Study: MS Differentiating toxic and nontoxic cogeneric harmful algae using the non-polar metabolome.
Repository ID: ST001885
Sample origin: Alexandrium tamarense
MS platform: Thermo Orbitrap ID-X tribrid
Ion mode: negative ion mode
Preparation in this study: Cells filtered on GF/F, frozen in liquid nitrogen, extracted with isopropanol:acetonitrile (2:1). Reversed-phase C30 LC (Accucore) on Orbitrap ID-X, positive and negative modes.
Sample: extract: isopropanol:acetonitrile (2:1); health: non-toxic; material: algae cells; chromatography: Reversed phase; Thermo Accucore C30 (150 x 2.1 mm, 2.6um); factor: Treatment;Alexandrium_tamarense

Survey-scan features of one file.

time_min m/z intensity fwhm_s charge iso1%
2.53 936.605 1.2e5 6 1 55
2.53 586.312 1.2e5 2 - -
2.53 1109.170 1.1e5 2 - -
2.53 789.493 1.1e5 3 - -
2.53 368.317 1.1e5 4 - -
2.53 472.319 1.0e5 4 - -
2.54 488.266 5.0e5 3 1 30
2.54 819.490 4.8e5 6 1 45
2.54 772.454 4.6e5 4 1 39
2.54 834.565 4.1e5 6 - -
2.54 951.553 3.0e5 3 1 61
2.54 841.475 2.1e5 8 - -
2.54 891.467 1.6e5 9 - -
2.54 1665.958 1.5e5 8 - -
2.54 928.557 1.4e5 10 - -
2.54 471.312 1.3e5 2 - -
2.54 714.405 1.1e5 6 - -
2.54 808.501 6.4e5 3 1 58
2.54 1075.559 5.5e5 4 1 72
2.54 1029.569 3.5e5 3 1 55
2.54 772.501 2.9e5 3 1 53
2.54 627.411 1.2e5 7 - -
2.54 806.543 1.1e5 3 - -
2.54 796.439 1.1e5 5 1 73
2.55 1137.586 3.4e5 4 1 59
2.55 671.391 3.3e5 3 1 49
2.55 655.442 3.1e5 4 1 35
2.55 917.542 2.5e5 3 1 46
2.55 865.543 2.4e5 4 1 46
2.55 961.582 2.4e5 4 1 65
2.55 871.591 2.0e5 4 1 50
2.55 521.328 1.7e5 3 - -
2.55 641.107 1.6e5 3 - -
2.55 1207.643 1.4e5 3 1 84
2.55 684.477 1.4e5 8 - -
2.55 801.480 1.2e5 3 - -
2.55 383.316 1.2e5 3 - -
2.55 341.004 1.2e5 12 - -
2.55 697.453 1.1e5 7 1 66
2.56 681.458 4.7e5 7 - -
2.56 961.518 4.2e5 4 1 58
2.56 801.501 4.0e5 4 1 47
2.56 327.254 3.7e5 3 - -
2.56 684.451 2.6e5 4 - -
2.56 911.586 2.4e5 8 1 48
2.56 903.657 1.6e5 3 1 72
2.56 711.423 1.5e5 4 - -
2.57 629.380 2.3e5 4 - -
2.57 613.385 2.2e5 3 1 37
2.57 685.433 1.9e5 6 1 52
2.57 345.104 1.5e5 11 - -
2.57 1365.976 1.3e5 19 - -
2.57 639.365 1.2e5 3 - -
2.57 534.308 1.2e5 3 - -
2.57 457.401 1.0e5 6 - -
2.58 949.518 6.5e5 3 1 57
2.58 299.259 3.2e5 6 1 33
2.58 653.381 3.1e5 3 - -
2.58 927.512 3.1e5 4 1 69
2.58 843.490 3.0e5 7 1 68
2.58 882.559 1.8e5 6 - -
2.58 705.458 1.6e5 8 - -
2.58 884.575 1.4e5 4 1 36
2.58 898.554 1.3e5 3 - -
2.58 795.436 1.3e5 7 - -
2.58 943.507 1.1e5 4 - -
2.58 1806.108 1.1e5 3 - -
2.58 981.582 1.0e5 5 - -
2.58 999.514 1.0e5 4 - -
2.58 725.402 1.0e5 12 - -
2.59 1087.495 4.4e5 3 1 67
2.59 785.506 4.2e5 3 1 47
2.59 641.380 3.9e5 8 1 40
2.59 655.421 2.7e5 4 1 63
2.59 869.575 2.2e5 6 1 56
2.59 682.462 1.9e5 7 - -
2.59 896.590 1.9e5 3 1 48
2.59 484.365 1.5e5 3 - -
2.59 709.432 1.4e5 4 - -
2.59 641.427 1.4e5 4 - -
2.59 729.424 1.4e5 4 - -
2.59 919.547 1.3e5 7 - -
2.59 332.998 1.1e5 10 - -
2.59 483.417 1.1e5 4 - -
2.59 990.507 1.1e5 3 - -
2.59 897.504 1.1e5 4 - -
2.59 609.400 1.0e5 4 - -
2.60 977.600 5.3e5 3 1 71
2.60 1033.575 2.5e5 7 1 81
2.60 1856.031 2.4e5 2 1 106
2.60 1685.942 2.4e5 3 1 130
2.60 895.554 2.4e5 5 - -
2.60 868.507 1.9e5 2 - -
2.60 847.522 1.8e5 6 1 50
2.60 423.384 1.2e5 2 - -
2.60 485.433 1.2e5 7 - -
2.60 767.511 1.1e5 3 - -
2.60 669.437 1.1e5 3 - -
2.60 828.549 1.1e5 4 - -
2.61 475.328 4.2e5 4 - -
2.61 890.564 2.8e5 3 - -
2.61 831.490 2.2e5 3 1 58
2.61 590.427 1.8e5 3 - -
2.61 810.517 1.6e5 2 1 61
2.61 890.601 1.5e5 4 1 75
2.62 767.451 6.4e5 4 1 46
2.62 477.344 2.9e5 3 - -
2.62 683.428 2.7e5 3 1 36
2.62 854.583 2.6e5 10 - -
2.62 820.558 2.3e5 4 1 57
2.62 785.449 1.4e5 4 1 62
2.63 655.396 6.6e5 4 1 44
2.63 459.363 5.2e5 3 1 22
2.63 1162.920 4.4e5 5 - -
2.63 921.535 3.9e5 3 - -
2.63 159.975 3.4e5 3 - -
2.63 463.310 2.4e5 3 - -
2.63 1009.208 2.2e5 3 - -
2.63 886.554 2.0e5 2 - -
2.63 783.490 1.7e5 4 - -
2.63 1565.964 1.7e5 13 - -
2.63 1122.551 1.5e5 3 1 61
2.63 156.981 1.5e5 6 - -
2.63 914.512 1.3e5 7 - -
2.63 855.559 1.3e5 3 1 58
2.63 623.370 1.2e5 3 - -
2.63 866.519 1.2e5 4 - -
2.63 639.448 1.1e5 6 - -
2.63 439.391 1.1e5 3 - -
2.64 739.418 4.8e5 4 1 48
2.64 729.178 4.5e5 2 - -
2.64 499.322 3.1e5 2 - -
2.64 681.375 2.0e5 2 - -
2.64 773.449 1.9e5 3 - -
2.64 505.337 1.8e5 7 - -
2.64 1859.042 1.3e5 4 - -
2.64 896.558 1.2e5 4 - -
2.65 664.479 4.5e5 4 1 48
2.65 1014.535 3.5e5 3 1 48
2.65 966.917 2.2e5 5 - -
2.65 984.261 2.0e5 6 - -
2.65 879.559 1.7e5 12 - -
2.65 967.908 1.3e5 5 - -
2.65 985.278 1.2e5 5 - -
2.65 673.344 1.1e5 4 - -
2.65 717.397 1.1e5 10 - -
2.66 1863.071 5.3e5 4 1 35
2.66 788.486 3.5e5 3 1 50
2.66 255.233 3.1e5 4 - -
2.66 1185.768 3.0e5 3 1 78
2.66 721.420 2.1e5 5 - -
2.66 1004.531 1.9e5 6 - -
2.66 959.005 1.0e5 3 - -
2.67 173.435 3.5e5 4 - -
2.67 930.514 2.9e5 5 1 45
2.67 345.076 2.7e5 3 - -
2.67 667.479 1.9e5 6 - -
2.67 883.590 1.6e5 4 1 84
2.67 998.539 1.4e5 5 - -
2.67 698.521 1.2e5 6 1 68
2.68 992.522 3.5e5 4 1 68
2.68 597.391 3.1e5 6 1 53
2.68 688.482 2.1e5 4 1 52
2.68 981.582 1.9e5 5 1 69
2.68 810.574 1.4e5 3 - -
2.68 902.549 1.4e5 2 - -
2.68 347.073 1.3e5 2 - -
2.69 883.467 6.7e5 4 1 62
2.69 466.308 4.0e5 5 - -
2.69 909.570 3.4e5 5 - -
2.69 1003.527 2.7e5 4 - -
2.69 581.369 1.5e5 4 - -
2.69 748.429 1.3e5 4 - -
2.70 929.513 1.9e5 7 - -
2.70 281.249 1.4e5 4 - -
2.70 458.422 1.4e5 5 - -
2.70 397.332 1.3e5 3 - -
2.71 948.585 2.9e5 3 1 75
2.71 897.606 2.3e5 6 1 60
2.71 687.448 1.9e5 4 1 44
2.71 643.396 1.9e5 5 1 53
2.71 900.570 1.6e5 3 - -
2.71 735.450 1.6e5 14 1 57
2.72 715.417 4.3e5 7 - -
2.72 479.339 3.7e5 4 1 22
2.72 1212.917 1.9e5 5 - -
2.72 627.401 1.6e5 2 - -
2.72 898.553 1.4e5 3 - -
2.73 853.580 5.8e5 5 - -
2.73 836.532 5.3e5 3 1 70
2.73 1303.670 4.7e5 3 1 66
2.73 159.975 4.5e5 4 - -
2.73 933.592 3.4e5 3 - -
2.73 576.430 3.4e5 3 - -
2.73 913.508 3.2e5 4 - -
2.73 774.516 3.0e5 3 - -
2.73 477.326 2.8e5 5 - -
2.73 381.174 2.7e5 3 - -
2.73 714.498 2.5e5 4 1 37
2.73 734.413 2.5e5 2 - -
2.73 672.488 2.3e5 2 - -
2.73 936.606 2.2e5 4 1 74
2.73 920.612 2.1e5 5 - -
2.73 1085.485 1.8e5 3 - -
2.73 818.497 1.6e5 3 - -
2.73 725.402 1.5e5 4 - -
2.73 910.573 1.4e5 3 - -
2.73 431.299 1.4e5 3 - -
2.73 527.396 1.4e5 3 - -
2.73 824.517 1.3e5 3 - -
2.73 671.391 1.2e5 6 - -
2.73 503.390 1.1e5 4 - -
2.74 713.402 6.2e5 3 1 50
2.74 492.370 6.0e5 2 - -
2.74 897.570 5.9e5 4 1 62
2.74 769.466 5.9e5 4 1 36
2.74 727.418 5.7e5 3 1 39
2.74 681.412 5.2e5 3 1 57
2.74 780.521 5.2e5 2 1 60
2.74 682.472 4.4e5 2 1 59
2.74 683.391 4.2e5 5 - -
2.74 837.548 4.0e5 6 - -
2.74 759.482 3.9e5 3 1 61
2.74 861.504 3.8e5 2 1 39
2.74 684.488 3.7e5 2 1 53
2.74 913.601 3.7e5 3 1 58
2.74 809.449 3.7e5 4 1 69
2.74 865.544 3.3e5 3 - -
2.74 853.478 3.3e5 2 1 73
2.74 698.503 3.3e5 2 1 55
2.74 669.412 3.2e5 3 1 44
2.74 488.339 2.9e5 2 - -
2.74 732.434 2.8e5 3 - -
2.74 836.509 2.7e5 4 - -
2.74 839.520 2.5e5 2 1 61
2.74 869.506 2.5e5 4 1 60
2.74 857.506 2.5e5 3 1 41
2.74 856.599 2.4e5 8 - -
2.74 737.463 2.4e5 7 - -
2.74 843.489 2.4e5 2 - -
2.74 839.564 2.3e5 3 1 48
2.74 927.617 2.3e5 3 1 73
2.74 1023.224 2.1e5 2 - -
2.74 641.380 2.1e5 7 - -
2.74 649.408 2.0e5 2 - -
2.74 731.413 1.9e5 4 - -
2.74 713.439 1.9e5 3 - -
2.74 686.503 1.9e5 3 - -
2.74 746.414 1.8e5 3 - -
2.74 659.391 1.8e5 3 - -
2.74 485.349 1.8e5 3 - -
2.74 803.496 1.7e5 3 - -
2.74 156.981 1.7e5 3 - -
2.74 684.505 1.4e5 2 - -
2.74 716.459 1.4e5 2 - -
2.74 912.589 1.2e5 2 - -
2.74 674.410 1.0e5 2 - -
2.75 1742.000 5.4e5 3 1 111
2.75 1131.754 4.5e5 2 - -
2.75 743.413 1.4e5 2 - -
2.75 958.482 1.3e5 4 - -
2.76 507.222 5.7e5 3 - -
2.77 851.564 5.6e5 6 1 37
2.77 1643.052 3.7e5 5 1 93
2.77 1722.008 1.5e5 3 - -
2.77 509.277 1.3e5 5 - -
2.77 663.365 5.0e5 3 - -
2.77 804.925 3.9e5 4 - -
2.77 173.436 3.7e5 13 - -
2.77 818.083 3.5e5 4 - -
2.77 766.448 2.9e5 3 - -
2.77 836.470 2.1e5 9 - -
2.77 665.417 1.9e5 4 - -
2.77 202.993 1.8e5 4 - -
2.77 819.097 1.7e5 4 - -
2.77 712.426 1.1e5 3 - -
2.78 1768.016 6.8e5 3 1 104
2.78 671.428 6.7e5 4 - -
2.78 1531.925 6.0e5 3 1 80
2.78 1627.055 5.2e5 4 1 71
2.78 789.471 2.0e5 3 - -
2.78 1940.226 1.6e5 3 1 77
2.78 1850.195 1.5e5 6 - -
2.79 858.574 5.9e5 7 1 63
2.79 623.452 4.0e5 6 1 38
2.79 923.447 2.2e5 3 - -
2.79 848.553 1.9e5 4 - -
2.79 765.447 1.8e5 3 - -
2.79 824.311 1.5e5 4 - -
2.79 798.914 1.5e5 5 - -
2.79 764.424 1.0e5 7 - -
2.80 839.459 5.2e5 4 1 57
2.80 698.521 3.3e5 4 - -
2.80 457.402 2.9e5 4 - -
2.80 743.449 2.4e5 10 - -
2.80 866.470 2.3e5 4 - -
2.80 837.460 1.8e5 2 - -
2.80 805.916 1.7e5 3 - -
2.80 838.532 1.5e5 4 - -
2.80 767.452 1.5e5 4 - -
2.81 881.575 6.3e5 4 1 46
2.81 674.410 2.1e5 4 - -
2.81 745.428 2.1e5 6 - -
2.81 731.474 1.9e5 9 - -
2.81 947.577 1.9e5 5 1 57
2.81 764.449 1.7e5 2 - -
2.81 1646.923 1.6e5 4 - -
2.81 1141.617 1.6e5 3 - -
2.81 694.490 1.5e5 12 - -
2.82 831.526 4.3e5 3 1 70
2.82 850.548 3.6e5 2 - -
2.82 695.391 3.4e5 6 1 46
2.82 689.463 2.1e5 3 - -
2.82 871.522 2.0e5 8 - -
2.82 744.453 2.0e5 6 - -
2.82 541.412 2.0e5 3 - -
2.82 780.473 1.8e5 2 - -
2.82 800.533 1.6e5 3 - -
2.82 721.469 1.2e5 4 - -
2.83 855.596 4.6e5 4 - -
2.83 667.498 3.6e5 5 - -
2.83 869.611 3.4e5 3 - -
2.83 299.099 2.1e5 4 - -
2.83 967.665 1.5e5 3 1 89
2.83 895.591 1.4e5 3 - -
2.83 918.632 1.3e5 3 1 86
2.83 734.481 1.3e5 3 - -
2.83 969.526 1.2e5 3 - -
2.83 637.432 1.0e5 4 - -
2.83 1262.914 1.0e5 8 - -
2.84 1771.030 3.5e5 5 - -
2.84 723.423 2.9e5 3 - -
2.84 758.469 1.7e5 3 - -
2.84 916.602 1.3e5 2 - -
2.85 931.689 4.3e5 3 1 66
2.85 1269.769 1.3e5 3 1 116
2.86 641.417 5.5e5 3 1 43
2.86 767.460 2.0e5 3 - -
2.87 655.396 5.7e5 4 1 47
2.87 1726.042 5.4e5 4 1 101
2.87 831.473 5.0e5 5 - -
2.87 820.475 4.8e5 7 1 54
2.87 993.536 4.6e5 5 1 79
2.87 911.586 3.6e5 9 1 55
2.87 958.562 3.3e5 4 - -
2.87 806.917 3.1e5 4 - -
2.87 820.123 3.1e5 4 - -
2.87 768.470 2.6e5 3 1 53
2.87 1569.961 2.1e5 3 - -
2.87 829.532 1.9e5 6 1 77
2.87 275.202 1.8e5 4 - -
2.87 668.399 1.6e5 7 - -
2.87 723.436 1.5e5 6 - -
2.87 841.571 1.1e5 6 - -
2.88 173.435 4.9e5 6 - -
2.88 590.446 3.3e5 5 - -
2.88 1916.123 2.2e5 4 - -
2.88 1918.132 2.2e5 4 - -
2.88 821.138 1.5e5 4 - -
2.88 203.497 1.4e5 4 - -
2.88 657.412 4.0e5 4 - -
2.88 1535.957 3.9e5 3 1 108
2.88 865.581 2.1e5 4 - -
2.88 1571.935 2.0e5 3 1 129
2.88 1037.240 1.8e5 2 - -
2.88 762.517 1.7e5 5 - -
2.88 807.909 1.3e5 4 - -
2.88 958.546 1.2e5 4 - -
2.89 580.339 6.6e5 3 1 50
2.89 1071.552 5.1e5 7 1 65
2.89 911.499 4.6e5 4 1 61
2.89 957.559 4.6e5 3 - -
2.89 682.490 3.4e5 3 - -
2.89 443.248 3.4e5 4 - -
2.89 825.479 2.8e5 3 - -
2.89 804.483 2.5e5 6 - -
2.89 516.298 2.2e5 4 - -
2.89 729.461 2.1e5 6 - -
2.89 995.537 1.9e5 5 - -
2.89 687.423 1.6e5 12 - -
2.89 739.418 1.4e5 6 - -
2.90 739.479 5.2e5 7 1 50
2.90 1027.564 5.0e5 4 1 63
2.90 711.459 4.0e5 4 1 54
2.90 818.494 3.9e5 6 - -
2.90 925.463 3.4e5 4 - -
2.90 761.488 3.2e5 3 - -
2.90 673.407 3.2e5 8 1 49
2.90 724.501 2.9e5 4 1 62
2.90 795.406 2.7e5 4 - -
2.90 950.569 2.6e5 2 - -
2.90 949.566 2.5e5 4 - -
2.90 695.428 2.3e5 8 - -
2.90 868.486 2.3e5 8 - -
2.90 527.396 2.2e5 3 - -
2.90 741.434 2.0e5 15 - -
2.90 733.490 1.8e5 9 - -
2.90 805.196 1.7e5 3 - -
2.90 913.474 1.6e5 4 - -
2.90 800.882 1.5e5 4 - -
